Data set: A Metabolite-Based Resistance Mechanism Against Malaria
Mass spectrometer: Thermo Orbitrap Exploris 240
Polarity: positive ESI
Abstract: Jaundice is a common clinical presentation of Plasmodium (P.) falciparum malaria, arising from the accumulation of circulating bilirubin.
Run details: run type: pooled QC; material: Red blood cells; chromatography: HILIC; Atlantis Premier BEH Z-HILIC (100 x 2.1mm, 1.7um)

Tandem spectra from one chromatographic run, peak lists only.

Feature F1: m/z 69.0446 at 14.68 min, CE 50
M/Z	rel. int. (%)
69.0447	100.0
66.1173	9.9

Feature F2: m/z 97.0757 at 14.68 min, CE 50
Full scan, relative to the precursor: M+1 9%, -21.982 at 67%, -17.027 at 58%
M/Z	rel. int. (%)
97.0760	100.0
45.6387	13.8
50.2520	12.7
66.6655	11.9
82.4653	11.8
40.9472	11.5

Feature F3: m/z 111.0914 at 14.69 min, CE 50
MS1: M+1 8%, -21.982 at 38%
M/Z	rel. int. (%)
111.0915	100.0
70.0650	17.6

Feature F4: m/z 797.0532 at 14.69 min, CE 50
M/Z	rel. int. (%)
5784.8857	100.0
3121.8301	89.8
3987.4316	87.3
1705.5885	68.0

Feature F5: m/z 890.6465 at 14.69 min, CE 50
M/Z	rel. int. (%)
767.4391	100.0
814.8450	85.1
655.3541	72.0
483.4265	58.7

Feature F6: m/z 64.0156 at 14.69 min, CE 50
M/Z	rel. int. (%)
42.4127	100.0
55.9232	96.6

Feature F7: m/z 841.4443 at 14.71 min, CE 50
M/Z	rel. int. (%)
767.4492	100.0
497.2150	82.3

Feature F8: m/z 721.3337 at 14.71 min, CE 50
M/Z	rel. int. (%)
84.0804	100.0
110.0714	72.1
217.1324	61.2
129.1022	59.4
369.1278	56.4
625.7783	50.9

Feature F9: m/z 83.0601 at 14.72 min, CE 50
M/Z	rel. int. (%)
42.0337	100.0
83.0603	27.3

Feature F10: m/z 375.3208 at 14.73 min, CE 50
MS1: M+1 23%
M/Z	rel. int. (%)
228.4355	100.0
58.3618	80.4
225.0926	73.9
279.2374	72.8
238.6413	66.9

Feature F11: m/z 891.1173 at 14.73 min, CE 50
M/Z	rel. int. (%)
857.0600	100.0
737.3723	99.9
540.2643	82.0
416.2469	76.7

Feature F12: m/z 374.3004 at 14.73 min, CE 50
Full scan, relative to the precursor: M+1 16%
M/Z	rel. int. (%)
115.3445	100.0
68.1539	98.0
50.1326	95.7
81.7719	95.7
54.8973	91.7
60.4148	89.6
334.9856	89.6
151.9368	88.5

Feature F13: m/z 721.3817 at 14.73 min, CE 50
M/Z	rel. int. (%)
110.0713	100.0
84.0803	66.9
86.0962	61.9
521.0449	59.9
466.2054	54.6
113.9546	52.8

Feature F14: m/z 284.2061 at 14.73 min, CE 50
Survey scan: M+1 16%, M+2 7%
M/Z	rel. int. (%)
74.8588	100.0
160.1700	74.6
65.2713	73.8
71.4153	72.0
89.3837	71.9
261.8043	64.7
130.4780	64.3

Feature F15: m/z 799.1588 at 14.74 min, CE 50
M/Z	rel. int. (%)
694.6010	100.0

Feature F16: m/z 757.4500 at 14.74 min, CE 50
M/Z	rel. int. (%)
5356.3638	100.0
2292.9902	83.0
1881.1980	73.6
995.5380	73.0

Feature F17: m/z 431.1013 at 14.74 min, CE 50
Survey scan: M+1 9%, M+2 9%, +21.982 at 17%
M/Z	rel. int. (%)
177.0326	100.0
84.0444	72.9
231.0426	64.1
130.0500	59.8
94.0511	45.7
367.9916	38.8
131.0455	38.5
364.9643	38.2

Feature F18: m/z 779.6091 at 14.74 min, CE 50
M/Z	rel. int. (%)
761.9200	100.0
531.6115	67.4

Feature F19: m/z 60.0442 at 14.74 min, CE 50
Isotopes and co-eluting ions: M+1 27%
M/Z	rel. int. (%)
60.0443	100.0
43.0178	36.5
42.0336	1.9

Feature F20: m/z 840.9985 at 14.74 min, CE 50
M/Z	rel. int. (%)
654.3498	100.0

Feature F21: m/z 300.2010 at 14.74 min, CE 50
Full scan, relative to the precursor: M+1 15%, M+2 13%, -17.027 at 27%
M/Z	rel. int. (%)
189.8277	100.0
89.0601	94.1
63.9210	78.9
59.0557	77.6

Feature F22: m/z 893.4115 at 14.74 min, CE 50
M/Z	rel. int. (%)
1098.5898	100.0
1168.6008	94.1

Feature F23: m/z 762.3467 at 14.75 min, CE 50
M/Z	rel. int. (%)
110.0712	100.0
228.4289	97.1
105.2272	89.5
485.8460	84.7
124.5622	83.3
86.6744	80.8
92.0705	80.0
167.2276	77.4
126.5242	76.1

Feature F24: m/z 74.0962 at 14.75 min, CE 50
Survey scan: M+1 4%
M/Z	rel. int. (%)
74.0963	100.0
46.0650	10.4

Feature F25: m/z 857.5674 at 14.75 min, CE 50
M/Z	rel. int. (%)
726.4244	100.0
438.2548	81.9

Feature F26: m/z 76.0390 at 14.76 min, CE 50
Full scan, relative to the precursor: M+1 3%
M/Z	rel. int. (%)
76.0394	100.0
55.8278	69.2
58.0649	65.9
44.7380	59.5
49.1228	57.4

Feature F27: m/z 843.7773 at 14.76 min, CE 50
M/Z	rel. int. (%)
5063.0527	100.0
843.6689	88.7

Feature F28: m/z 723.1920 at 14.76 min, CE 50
M/Z	rel. int. (%)
110.0714	100.0
86.0966	43.4
84.0807	33.7
253.8988	26.0

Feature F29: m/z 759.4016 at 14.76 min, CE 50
M/Z	rel. int. (%)
759.4048	100.0
487.8586	71.7

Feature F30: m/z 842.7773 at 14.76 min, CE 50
M/Z	rel. int. (%)
110.0711	100.0
129.1026	35.2
120.0809	24.6
92.1553	15.3
212.3263	14.2

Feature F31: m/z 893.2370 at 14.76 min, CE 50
M/Z	rel. int. (%)
497.8573	100.0
673.3930	88.5

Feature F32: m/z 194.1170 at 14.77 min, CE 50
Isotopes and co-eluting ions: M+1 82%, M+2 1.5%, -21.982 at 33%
M/Z	rel. int. (%)
135.0438	100.0
194.1180	51.3
58.0650	38.5
107.0493	29.7
171.8318	8.0

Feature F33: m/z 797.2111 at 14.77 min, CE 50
M/Z	rel. int. (%)
654.3556	100.0

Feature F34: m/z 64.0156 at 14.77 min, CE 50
M/Z	rel. int. (%)
54.5931	100.0
62.3058	93.2
41.6354	91.3
61.3122	86.5

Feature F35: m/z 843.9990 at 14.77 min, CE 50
M/Z	rel. int. (%)
749.4513	100.0
688.3935	88.9
532.5781	87.8
495.8589	86.7
467.1897	85.5
508.2074	84.8
831.1269	82.2
517.3062	81.9
434.3231	81.4
550.2936	76.5
412.2407	76.1
517.4144	75.6
760.1706	74.5
416.2878	74.5

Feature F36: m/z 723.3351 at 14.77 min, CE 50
M/Z	rel. int. (%)
84.0807	100.0
110.0714	97.8
86.0964	69.1
83.0603	57.5
664.3784	45.0
327.7026	42.3
120.0808	41.9

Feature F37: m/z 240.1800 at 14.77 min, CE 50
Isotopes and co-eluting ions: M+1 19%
M/Z	rel. int. (%)
154.5074	100.0
66.7951	95.0
141.3971	92.8
201.1399	91.8
188.1085	87.6

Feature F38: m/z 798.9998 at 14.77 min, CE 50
M/Z	rel. int. (%)
492.3014	100.0
658.2941	86.6
475.3635	77.4

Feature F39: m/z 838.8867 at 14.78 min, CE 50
M/Z	rel. int. (%)
96.7992	100.0
208.6940	95.7
157.1659	95.0
140.5768	89.9
142.0056	84.9

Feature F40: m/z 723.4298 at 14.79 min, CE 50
M/Z	rel. int. (%)
110.0713	100.0
84.0807	56.1
436.8365	38.5
86.0961	35.4
512.7504	34.5
251.7753	32.1
142.9105	28.2

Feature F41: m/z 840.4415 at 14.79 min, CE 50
M/Z	rel. int. (%)
110.0712	100.0
120.0808	31.9
129.1023	26.3
119.2373	11.8

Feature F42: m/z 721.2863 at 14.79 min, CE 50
M/Z	rel. int. (%)
84.0811	100.0
110.0708	92.8
133.6749	52.6
136.4814	48.5

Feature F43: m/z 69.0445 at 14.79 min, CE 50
M/Z	rel. int. (%)
69.0447	100.0
41.5977	11.0
50.4569	10.5

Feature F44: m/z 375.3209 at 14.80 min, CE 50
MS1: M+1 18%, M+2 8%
M/Z	rel. int. (%)
64.9643	100.0
54.9731	98.9
104.9324	98.2
168.0374	95.9

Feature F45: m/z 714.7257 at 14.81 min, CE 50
M/Z	rel. int. (%)
527.9235	100.0

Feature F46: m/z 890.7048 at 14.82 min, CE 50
M/Z	rel. int. (%)
654.3619	100.0
767.4404	49.4
886.0168	47.2
518.9548	46.8
538.2228	46.5

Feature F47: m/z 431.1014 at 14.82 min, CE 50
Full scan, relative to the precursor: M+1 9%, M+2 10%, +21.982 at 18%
M/Z	rel. int. (%)
126.0347	100.0
130.0494	94.4
177.0329	88.0
179.9088	73.0
84.0443	72.4
231.0441	69.2
185.0370	54.6
413.8838	52.7
71.8790	50.2
108.9700	42.6

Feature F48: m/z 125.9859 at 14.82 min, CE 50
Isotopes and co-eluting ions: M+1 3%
M/Z	rel. int. (%)
108.0445	100.0
84.9596	77.8
76.0080	31.1

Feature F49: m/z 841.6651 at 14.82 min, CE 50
M/Z	rel. int. (%)
767.4463	100.0
654.3589	81.5
772.4327	68.5
619.0812	59.1

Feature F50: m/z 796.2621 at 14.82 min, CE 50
M/Z	rel. int. (%)
110.0714	100.0
84.0806	57.1
94.1205	37.5
747.2823	33.5
129.1030	33.3
94.1293	33.2
100.9223	32.0

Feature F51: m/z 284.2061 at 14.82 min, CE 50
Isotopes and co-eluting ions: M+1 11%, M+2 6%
M/Z	rel. int. (%)
72.1742	100.0
140.1998	99.4
282.6674	98.5
247.4913	93.6
58.8089	92.6
57.0689	90.7
137.6733	87.5

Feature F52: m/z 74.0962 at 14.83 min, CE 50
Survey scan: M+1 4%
M/Z	rel. int. (%)
74.0963	100.0
46.0650	11.1

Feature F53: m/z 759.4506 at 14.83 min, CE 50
M/Z	rel. int. (%)
1643.5780	100.0
2521.4128	89.7

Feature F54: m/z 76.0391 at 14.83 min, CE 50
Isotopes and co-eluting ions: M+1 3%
M/Z	rel. int. (%)
76.0396	100.0
58.7116	62.9
48.7890	56.8
47.5046	54.3

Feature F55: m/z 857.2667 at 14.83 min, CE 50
M/Z	rel. int. (%)
790.4583	100.0
499.9121	85.2

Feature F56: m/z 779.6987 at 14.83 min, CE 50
M/Z	rel. int. (%)
438.9903	100.0

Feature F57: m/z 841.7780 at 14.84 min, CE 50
M/Z	rel. int. (%)
538.2300	100.0
767.4368	92.7

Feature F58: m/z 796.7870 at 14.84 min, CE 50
M/Z	rel. int. (%)
763.9106	100.0

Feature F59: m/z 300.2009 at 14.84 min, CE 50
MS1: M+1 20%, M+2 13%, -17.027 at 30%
M/Z	rel. int. (%)
184.8020	100.0
109.3639	91.1
58.3855	85.5
67.0460	85.4
56.6208	84.8

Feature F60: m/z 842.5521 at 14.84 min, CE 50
M/Z	rel. int. (%)
503.5912	100.0

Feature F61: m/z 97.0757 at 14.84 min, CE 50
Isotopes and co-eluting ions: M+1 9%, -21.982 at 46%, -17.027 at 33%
M/Z	rel. int. (%)
97.0759	100.0
54.8181	13.5

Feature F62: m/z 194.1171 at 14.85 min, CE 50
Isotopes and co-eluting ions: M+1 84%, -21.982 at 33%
M/Z	rel. int. (%)
135.0439	100.0
194.1170	62.4
58.0651	31.2
107.0493	24.5
51.0535	7.8

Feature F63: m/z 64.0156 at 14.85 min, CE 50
M/Z	rel. int. (%)
44.6090	100.0
56.4472	99.0
53.0770	96.6

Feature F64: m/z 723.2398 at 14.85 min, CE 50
M/Z	rel. int. (%)
110.0714	100.0
84.0808	93.6
86.0961	50.8
120.0808	45.8
129.1028	42.2
616.3247	28.8
199.7708	26.8
446.6660	25.0

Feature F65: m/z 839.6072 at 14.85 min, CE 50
M/Z	rel. int. (%)
110.0714	100.0
464.8042	53.4
419.6647	50.9
657.4146	50.5
410.1159	41.1

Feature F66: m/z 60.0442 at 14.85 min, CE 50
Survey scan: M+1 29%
M/Z	rel. int. (%)
60.0443	100.0
43.0178	37.3
42.0336	2.2

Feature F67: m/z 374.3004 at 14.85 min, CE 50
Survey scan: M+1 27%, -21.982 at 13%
M/Z	rel. int. (%)
102.4308	100.0
65.4450	99.7
66.8238	98.2
75.1843	96.3
111.5662	84.8

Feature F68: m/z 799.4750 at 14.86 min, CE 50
M/Z	rel. int. (%)
463.3616	100.0

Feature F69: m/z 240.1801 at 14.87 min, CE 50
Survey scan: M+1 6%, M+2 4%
M/Z	rel. int. (%)
228.4282	100.0
144.7387	85.0
89.1095	75.2
50.4346	75.1
58.3831	71.1
62.1312	70.2
96.9392	64.4

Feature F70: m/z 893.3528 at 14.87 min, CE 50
M/Z	rel. int. (%)
665.3542	100.0
709.8455	97.5
832.2120	96.0

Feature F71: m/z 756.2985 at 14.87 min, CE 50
M/Z	rel. int. (%)
570.4251	100.0
343.0563	96.5
273.6263	95.4
97.6792	88.1
106.5863	87.3

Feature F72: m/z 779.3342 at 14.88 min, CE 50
M/Z	rel. int. (%)
677.5050	100.0

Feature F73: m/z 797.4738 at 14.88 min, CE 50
M/Z	rel. int. (%)
728.4144	100.0

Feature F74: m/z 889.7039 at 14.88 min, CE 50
M/Z	rel. int. (%)
110.0713	100.0
129.1024	36.8
415.7650	23.4
455.1101	22.5

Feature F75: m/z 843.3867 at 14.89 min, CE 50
M/Z	rel. int. (%)
474.5065	100.0
808.8036	93.2

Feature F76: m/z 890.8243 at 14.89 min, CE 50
M/Z	rel. int. (%)
654.3563	100.0
860.4462	53.3
767.4418	53.0
814.4337	51.7
445.2201	39.0

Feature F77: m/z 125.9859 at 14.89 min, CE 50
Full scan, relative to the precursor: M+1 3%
M/Z	rel. int. (%)
108.0445	100.0
84.9596	98.8
79.0743	49.2

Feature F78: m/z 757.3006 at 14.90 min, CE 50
M/Z	rel. int. (%)
619.0264	100.0
709.3068	82.9
694.2806	82.1
459.0193	80.9
491.9044	75.6
640.3009	74.2
448.6444	73.5
535.1937	72.5
613.7992	70.8

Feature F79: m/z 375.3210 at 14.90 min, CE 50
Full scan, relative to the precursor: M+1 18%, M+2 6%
M/Z	rel. int. (%)
82.5542	100.0
59.4167	93.4
228.4359	89.4
54.4547	88.6
83.9195	86.9
117.5165	86.5
145.1867	86.1
90.2096	85.4

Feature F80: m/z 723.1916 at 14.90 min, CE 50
M/Z	rel. int. (%)
110.0709	100.0
84.0807	55.8
86.0967	55.5
129.1021	48.5
120.0810	41.7
369.0265	29.6
110.0429	27.0

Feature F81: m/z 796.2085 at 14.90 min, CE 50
M/Z	rel. int. (%)
110.0715	100.0
84.0806	47.7
754.5216	46.8
506.1379	45.3
217.1126	44.6

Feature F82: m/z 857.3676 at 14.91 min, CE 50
M/Z	rel. int. (%)
2042.6129	100.0
913.7083	87.5
1021.6011	79.5

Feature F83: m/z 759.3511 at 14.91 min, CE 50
M/Z	rel. int. (%)
431.2279	100.0

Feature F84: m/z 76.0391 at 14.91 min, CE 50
M/Z	rel. int. (%)
76.0391	100.0
45.0872	36.3
44.5493	29.8

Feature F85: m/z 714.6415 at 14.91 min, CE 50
M/Z	rel. int. (%)
84.0806	100.0
84.0440	72.1
129.1021	56.0
533.0273	45.0
268.0454	44.8
83.8873	42.8
178.8842	38.2

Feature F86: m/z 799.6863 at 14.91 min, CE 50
M/Z	rel. int. (%)
486.6385	100.0

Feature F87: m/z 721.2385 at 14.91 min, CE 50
M/Z	rel. int. (%)
110.0712	100.0
84.0806	67.9
94.2418	36.9
127.1999	35.2
109.8784	34.3

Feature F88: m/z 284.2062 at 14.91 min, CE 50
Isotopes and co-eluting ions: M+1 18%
M/Z	rel. int. (%)
281.7657	100.0
76.3109	99.4
73.4528	93.7
93.5819	91.8
51.2148	88.1

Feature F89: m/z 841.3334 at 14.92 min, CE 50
M/Z	rel. int. (%)
767.4507	100.0
799.9820	69.1
836.1153	61.5
553.3200	60.2

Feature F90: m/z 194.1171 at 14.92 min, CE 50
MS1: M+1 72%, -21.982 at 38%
M/Z	rel. int. (%)
135.0440	100.0
194.1169	66.2
58.0652	23.8
107.0494	21.2
46.0536	6.8

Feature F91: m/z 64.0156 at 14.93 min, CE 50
M/Z	rel. int. (%)
40.4665	100.0
59.5078	97.2
43.5658	96.7
49.6198	94.9
45.3157	92.9
55.5801	91.6
55.0712	88.7
55.1233	88.7
55.7440	88.4
46.9757	85.3
54.6119	84.8
53.2300	83.8
41.9142	81.4
47.7427	81.2
